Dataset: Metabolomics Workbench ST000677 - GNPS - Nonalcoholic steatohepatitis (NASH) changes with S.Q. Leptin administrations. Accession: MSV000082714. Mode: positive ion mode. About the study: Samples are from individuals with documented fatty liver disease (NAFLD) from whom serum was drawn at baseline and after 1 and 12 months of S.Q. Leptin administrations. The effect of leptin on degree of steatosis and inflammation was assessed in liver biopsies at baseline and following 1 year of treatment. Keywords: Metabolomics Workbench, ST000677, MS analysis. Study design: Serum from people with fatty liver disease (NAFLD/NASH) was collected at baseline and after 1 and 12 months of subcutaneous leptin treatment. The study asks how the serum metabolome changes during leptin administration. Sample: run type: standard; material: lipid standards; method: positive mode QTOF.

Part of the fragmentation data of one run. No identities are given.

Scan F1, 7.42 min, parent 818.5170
strong (>30%): 758.5010 818.5269
medium (5-30%): 715.4572
weak (<5%): 445.2071 776.5045

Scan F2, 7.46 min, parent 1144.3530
strong (>30%): 762.5982 784.5804 1144.3485
medium (5-30%): 725.5028 763.5987 785.5758
weak (<5%): 184.0734

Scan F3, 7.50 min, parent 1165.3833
strong (>30%): 784.5795 1165.3713
medium (5-30%): 725.5075
weak (<5%): 601.5178 785.5838

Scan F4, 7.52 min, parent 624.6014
strong (>30%): 624.6012
medium (5-30%): 59.0646 301.1382 607.4808
weak (<5%): 88.1153 221.0848 221.1373 269.2472 283.2576 295.2320 297.2726 309.2393 328.0857 399.2429 492.3351 495.2487 548.5166 566.5347 571.5074 589.5027 606.5145 607.3754

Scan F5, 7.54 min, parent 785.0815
strong (>30%): 601.5145 725.5008 785.0826
medium (5-30%): 146.9814 579.5339 602.5178 726.5129
weak (<5%): 455.2494 580.5349

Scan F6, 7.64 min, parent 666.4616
strong (>30%): 666.4628
medium (5-30%): 497.2715 498.2751 553.3351 554.3358 609.3944 610.4003
weak (<5%): 384.1428 385.1398 440.2024 441.1935 441.2151 442.2061 495.2627 496.2622 496.2854 552.3297 608.3805 609.4240 631.5461 664.3359

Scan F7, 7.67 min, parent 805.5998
strong (>30%): 143.1184 143.1544
medium (5-30%): 142.1375 413.2605 414.2641 415.2666 415.2825 685.4445 743.4470 745.4918 784.5788 785.5936
weak (<5%): 415.3002 581.5314 685.4890 745.4067 745.4625 769.1838

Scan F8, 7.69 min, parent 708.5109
strong (>30%): 663.4455 708.5085
medium (5-30%): 495.2711 551.3281 607.3893

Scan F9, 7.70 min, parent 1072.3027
strong (>30%): 1072.3042
medium (5-30%): 355.0697 371.1010 429.0860 445.1194 1037.2729
weak (<5%): 221.0858 223.0636 266.9933 281.0518 281.0682 297.0782 341.0170 503.1042 519.1431 577.1233 577.1522 685.4350 815.2203 1037.2106 1037.2388 1037.3080

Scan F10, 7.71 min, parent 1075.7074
strong (>30%): 685.4312 1075.7128
medium (5-30%): 413.2638

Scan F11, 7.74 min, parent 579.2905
strong (>30%): 301.1407
medium (5-30%): 579.2905

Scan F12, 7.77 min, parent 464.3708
strong (>30%): 74.0974
medium (5-30%): 341.0201 343.0110 431.0885 447.1214
weak (<5%): 343.0293

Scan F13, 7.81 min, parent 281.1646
strong (>30%): 149.0220 150.0261 151.0284
medium (5-30%): 206.0897 207.0913 281.1661
weak (<5%): 121.0272 122.0311 123.0299 205.0885

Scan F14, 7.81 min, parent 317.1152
strong (>30%): 317.1149
medium (5-30%): 128.9512
weak (<5%): 256.9645 300.2529

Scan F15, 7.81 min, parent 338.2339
strong (>30%): 59.0627
medium (5-30%): 60.0664 60.0856 149.0271 279.1657 321.2063 321.3219
weak (<5%): 88.1090 111.1154

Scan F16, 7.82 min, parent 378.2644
strong (>30%): 100.1105
medium (5-30%): 83.0887 150.0298 218.0565 343.2332

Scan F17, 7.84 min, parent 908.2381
strong (>30%): 908.2342
medium (5-30%): 355.0692 371.0996 429.0880 445.1168
weak (<5%): 221.0783 223.0587 266.9982 281.0480 297.0787 299.0697 341.0177 503.0936 503.1122 519.1375 519.1540 521.1406 905.3416

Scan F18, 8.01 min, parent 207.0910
strong (>30%): 150.0280 151.0299 165.9640
medium (5-30%): 105.0290 121.9771 124.9410 164.9531
weak (<5%): 65.9243 80.9464 80.9559

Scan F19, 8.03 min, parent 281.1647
strong (>30%): 149.0228 150.0264 151.0281
medium (5-30%): 205.0816 206.0898 207.0913 281.1639
weak (<5%): 121.0295 122.0299 123.0327

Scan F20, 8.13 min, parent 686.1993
strong (>30%): 686.2012
medium (5-30%): 341.0186 343.0185 391.2837 431.0898
weak (<5%): 149.0242 205.0842 221.0854 222.0797 223.0935 279.1613 283.0483 342.0275 355.0681 356.0714 357.0654 402.9693 429.0863 429.1014 430.0904 491.0444 683.9955

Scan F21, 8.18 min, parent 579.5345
strong (>30%): 301.1404 579.5308

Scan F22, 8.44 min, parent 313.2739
strong (>30%): 91.0542 149.0227
medium (5-30%): 205.0859 313.2712
weak (<5%): 121.0280 239.0718

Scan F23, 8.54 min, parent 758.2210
strong (>30%): 758.2199
medium (5-30%): 281.0502 341.0155 429.0874 503.1060
weak (<5%): 147.0644 207.0303 221.0833 266.9976 295.1015 326.9640 355.0685 415.0359 741.1935 755.7982

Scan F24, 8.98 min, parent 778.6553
strong (>30%): 743.6227 778.6584
medium (5-30%): 221.0478 461.2940 473.3322 491.3415 579.5366 725.6053 761.6382
weak (<5%): 193.0166 209.0117 237.0417 489.3295 713.5844 731.5794 760.6506

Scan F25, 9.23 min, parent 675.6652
strong (>30%): 360.3510 640.6258
medium (5-30%): 675.6635
weak (<5%): 658.6376

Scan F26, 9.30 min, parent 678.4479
strong (>30%): 643.6367
medium (5-30%): 361.3568 362.3611 641.6313 642.6318
weak (<5%): 360.3551 363.3575 580.5377 661.6364

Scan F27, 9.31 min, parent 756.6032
strong (>30%): 756.6050
medium (5-30%): 337.2391 696.5861
weak (<5%): 355.2491 397.2910 416.3049 636.5267 714.6063 754.2015

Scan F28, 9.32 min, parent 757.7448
strong (>30%): 337.2434 697.5898 757.7418
medium (5-30%): 100.1117 338.2473 397.2820 416.3239 417.3051 637.5455 696.5646 697.5424 755.2523
weak (<5%): 59.0646 367.2478 503.1103 696.5942

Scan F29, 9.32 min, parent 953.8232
strong (>30%): 279.1582 640.6264 675.6672
medium (5-30%): 205.0849 360.3514 658.6273 893.5457 953.8281
weak (<5%): 149.0233 296.1795 680.6287 894.6345 917.6188

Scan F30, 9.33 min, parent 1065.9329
strong (>30%): 391.2838 640.6340 675.6711 1065.9468
medium (5-30%): 149.0220 640.6058
weak (<5%): 167.0365 279.1638 360.3527 408.3174 680.6453

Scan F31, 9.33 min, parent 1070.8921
strong (>30%): 413.2672 680.6191 1070.8958
weak (<5%): 414.2691 679.6078 1067.4722

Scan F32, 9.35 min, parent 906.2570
strong (>30%): 906.2586
medium (5-30%): 355.0694 429.0892
weak (<5%): 207.0308 221.0842 281.0503 295.1024 341.0173 400.9852 415.0376 503.1076 889.2327

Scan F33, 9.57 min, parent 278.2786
strong (>30%): 98.9748 149.0228 158.0114 205.0851
medium (5-30%): 218.0680 243.1173 261.2432
weak (<5%): 104.9923 123.0797 159.0102 159.0308 176.0181 200.9776 218.0311 218.1342 243.0871

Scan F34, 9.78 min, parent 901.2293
strong (>30%): 901.2303
medium (5-30%): 596.7714 597.7766 612.8860
weak (<5%): 595.7690 598.7817 611.8781 613.8909

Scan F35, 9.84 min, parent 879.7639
strong (>30%): 879.7527
medium (5-30%): 281.0497 341.0173 355.0694 356.0706 357.0681 371.1016 372.1019 373.0992 429.0889 430.0883 445.1165 446.1227 819.4395
weak (<5%): 223.0618 266.9981 282.0510 297.0822 342.0154 431.0843 447.1183 503.1040

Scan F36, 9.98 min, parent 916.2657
strong (>30%): 355.0699 371.1015 916.2631
medium (5-30%): 281.0509 297.0824 341.0171 356.0702 372.1013 373.0989 429.0887 430.0876 445.1193 446.1189
weak (<5%): 223.0637 266.9980 282.0516 342.0185 357.0687 431.0869 447.1161 503.1084 519.1407

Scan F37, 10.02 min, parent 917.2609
strong (>30%): 917.2651
medium (5-30%): 281.0518 297.0824 342.0175 355.0722 356.0720 357.0630 371.1004 372.1004 373.0935 429.0840 445.1224 446.1171
weak (<5%): 223.0629 266.9980 341.0186 430.0848 431.0981 447.1131 448.1195 857.7452 899.7490

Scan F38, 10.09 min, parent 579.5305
strong (>30%): 301.1412 579.5329

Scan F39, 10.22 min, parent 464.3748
strong (>30%): 74.0974 464.3720
medium (5-30%): 343.0119 431.0927 447.1147
weak (<5%): 88.1125 223.0657 341.0177 423.3237 429.0878 431.0655 447.3387 447.3520

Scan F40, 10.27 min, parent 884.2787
strong (>30%): 884.2834
medium (5-30%): 579.8228 580.8286 581.8331 611.8806 612.8854
weak (<5%): 578.8222 582.8396 610.8760 613.8887 614.9013 824.4660

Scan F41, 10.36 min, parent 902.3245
strong (>30%): 597.8624 902.3225
medium (5-30%): 613.8907
weak (<5%): 596.8541 598.8627 612.8847 614.8948

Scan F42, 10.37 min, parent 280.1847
strong (>30%): 149.0229 150.0262
medium (5-30%): 205.0857 206.0892
weak (<5%): 121.0273 122.0314

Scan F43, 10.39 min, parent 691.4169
strong (>30%): 301.1395 413.2656 691.4121

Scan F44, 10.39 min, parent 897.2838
strong (>30%): 897.2949
medium (5-30%): 592.8268 594.8400 595.8507 608.8527 609.8666 861.3926
weak (<5%): 592.8662 593.7979 593.8438 593.8609 595.8777 596.8869 599.5104 610.8762 611.8936 613.8818 743.4918 832.6644 835.1536 839.3469 859.3909

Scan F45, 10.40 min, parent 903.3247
strong (>30%): 903.3213
medium (5-30%): 597.8600 598.8650 614.8922
weak (<5%): 596.8524 599.8600 603.5379 613.8728 613.8999 613.9299 615.9081 721.4556 721.4877 900.4218

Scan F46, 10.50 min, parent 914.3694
strong (>30%): 609.8656 610.8724 611.8785 612.8845
medium (5-30%): 608.8593 613.8903
weak (<5%): 614.8932

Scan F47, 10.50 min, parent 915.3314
strong (>30%): 610.8730 611.8792 612.8851 915.3314
medium (5-30%): 609.8667 613.8914
weak (<5%): 614.8901 912.4109

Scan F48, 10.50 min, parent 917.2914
strong (>30%): 612.8851 613.8922
medium (5-30%): 611.8804 614.8968
weak (<5%): 914.4192

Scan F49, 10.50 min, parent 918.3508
strong (>30%): 613.8914 918.3503
medium (5-30%): 612.8862 614.8990
weak (<5%): 611.8816 615.8984 915.4208

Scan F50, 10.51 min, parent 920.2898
strong (>30%): 613.8899 614.8946 615.8981
medium (5-30%): 616.9011
weak (<5%): 612.8855 917.3589

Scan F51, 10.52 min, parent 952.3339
strong (>30%): 952.3257
medium (5-30%): 845.5184
weak (<5%): 59.0610 59.0653 845.5451 905.6746

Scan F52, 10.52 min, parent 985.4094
strong (>30%): 985.4132
medium (5-30%): 88.1118
weak (<5%): 89.1175 925.2971 925.4023

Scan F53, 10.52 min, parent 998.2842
strong (>30%): 998.2913
medium (5-30%): 371.0914 612.8846 916.2288
weak (<5%): 102.1237 916.2571

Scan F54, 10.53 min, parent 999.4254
strong (>30%): 917.2682 999.4313
medium (5-30%): 102.1273 372.0972 445.1263 613.8995 917.3130
weak (<5%): 100.1151 721.4655

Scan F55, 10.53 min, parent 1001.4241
strong (>30%): 919.2567 1001.4340
medium (5-30%): 102.1282 916.2752 919.3626
weak (<5%): 100.1222

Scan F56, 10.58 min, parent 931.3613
strong (>30%): 931.3608
medium (5-30%): 610.8723 611.8767 626.9012 627.9070 628.9130
weak (<5%): 609.8716 612.8824 613.8950 625.8970 629.9211

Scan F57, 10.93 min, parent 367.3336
strong (>30%): 88.1130 89.1163
medium (5-30%): 367.3342
weak (<5%): 322.3093

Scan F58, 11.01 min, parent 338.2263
strong (>30%): 59.0624 338.2238
medium (5-30%): 60.0650 60.0824 149.0224 303.3034
weak (<5%): 83.0859 88.1113 97.1041 111.1179 237.0049 256.2622 279.1586 280.0994 321.2431 321.2990 321.3140

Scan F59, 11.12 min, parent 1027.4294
strong (>30%): 634.9305 1027.4224
medium (5-30%): 633.9272 635.9352 760.0175
weak (<5%): 761.0186 902.3464

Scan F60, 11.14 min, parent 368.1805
strong (>30%): 88.1123 89.1161
medium (5-30%): 90.1197
weak (<5%): 280.0945

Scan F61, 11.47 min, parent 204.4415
strong (>30%): 127.9558 169.0851 169.9663 186.9923
medium (5-30%): 85.9462 95.0863 103.9559 123.0805 149.0240 151.0744 162.9684 187.0956
weak (<5%): 62.9295 79.0549 81.0710 102.0902 102.9690 105.0693 113.9429 169.1214 187.1284 187.9787

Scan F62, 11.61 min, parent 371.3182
strong (>30%): 129.0538 268.9773 355.0613
medium (5-30%): 59.0630 88.1170 111.0484 147.0611 164.9516 164.9616 166.9500 184.9532 194.9646 241.1770 244.9876 259.1869 266.9728 267.0047 268.2762 326.9909 355.2105 371.3224
weak (<5%): 250.9756

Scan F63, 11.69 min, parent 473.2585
strong (>30%): 413.2655 473.2625
medium (5-30%): 301.1377 414.2752
weak (<5%): 59.0616 195.0023 303.1399 357.1556 413.0300 438.9460
